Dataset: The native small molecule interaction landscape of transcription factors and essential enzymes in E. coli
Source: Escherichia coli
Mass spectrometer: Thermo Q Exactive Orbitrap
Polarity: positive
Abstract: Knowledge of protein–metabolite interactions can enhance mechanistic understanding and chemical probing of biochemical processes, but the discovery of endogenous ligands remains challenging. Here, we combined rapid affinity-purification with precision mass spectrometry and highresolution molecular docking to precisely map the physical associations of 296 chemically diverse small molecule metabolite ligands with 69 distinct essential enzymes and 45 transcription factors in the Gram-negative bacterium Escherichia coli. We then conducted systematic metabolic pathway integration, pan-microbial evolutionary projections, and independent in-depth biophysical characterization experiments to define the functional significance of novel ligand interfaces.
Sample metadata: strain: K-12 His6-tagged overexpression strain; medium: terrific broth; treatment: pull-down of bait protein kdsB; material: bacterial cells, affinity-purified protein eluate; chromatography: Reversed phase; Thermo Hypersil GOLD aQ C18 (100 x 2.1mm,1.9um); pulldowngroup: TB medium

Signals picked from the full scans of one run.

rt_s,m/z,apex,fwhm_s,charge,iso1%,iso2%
246,118.156,1.9e5,13,-,-,-
248,118.157,2.4e5,22,-,-,-
259,265.359,9.7e4,22,-,-,-
259,235.330,9.6e4,9,-,-,-
261,118.088,2.5e5,18,-,-,-
261,265.135,1.5e5,58,-,-,-
261,235.143,1.3e5,49,-,-,-
268,389.282,1.1e5,28,-,-,-
273,118.157,2.7e5,20,-,-,-
277,178.158,2.4e5,23,-,-,-
279,118.089,2.4e5,22,-,-,-
282,469.147,1.6e5,127,-,-,-
283,118.157,2.8e5,19,-,-,-
283,369.314,1.9e5,8,-,-,-
283,118.087,1.6e5,5,-,-,-
283,235.333,1.5e5,23,-,-,-
284,363.183,2.8e5,93,-,-,-
284,164.143,1.7e5,19,-,-,-
284,235.139,9.5e4,5,-,-,-
285,141.107,2.6e5,115,-,-,-
289,403.176,3.0e5,111,-,-,-
291,265.136,1.1e5,39,-,-,-
293,164.127,2.2e5,47,-,-,-
296,203.242,1.4e5,6,-,-,-
300,235.331,9.8e4,18,-,-,-
300,293.243,9.3e4,41,-,-,-
301,480.298,1.2e5,34,-,-,-
305,235.334,1.4e5,41,-,-,-
306,265.364,1.4e5,31,-,-,-
317,118.157,2.3e5,11,-,-,-
317,300.264,9.3e4,14,-,-,-
322,235.143,1.3e5,41,-,-,-
326,118.088,2.7e5,24,-,-,-
326,235.139,1.4e5,16,-,-,-
331,364.148,9.4e4,50,-,-,-
333,383.329,1.9e5,6,-,-,-
333,279.264,1.6e5,17,-,-,-
334,116.143,6.3e6,10,1,7,-
334,164.127,2.1e5,120,-,-,-
335,123.091,9.6e4,39,-,-,-
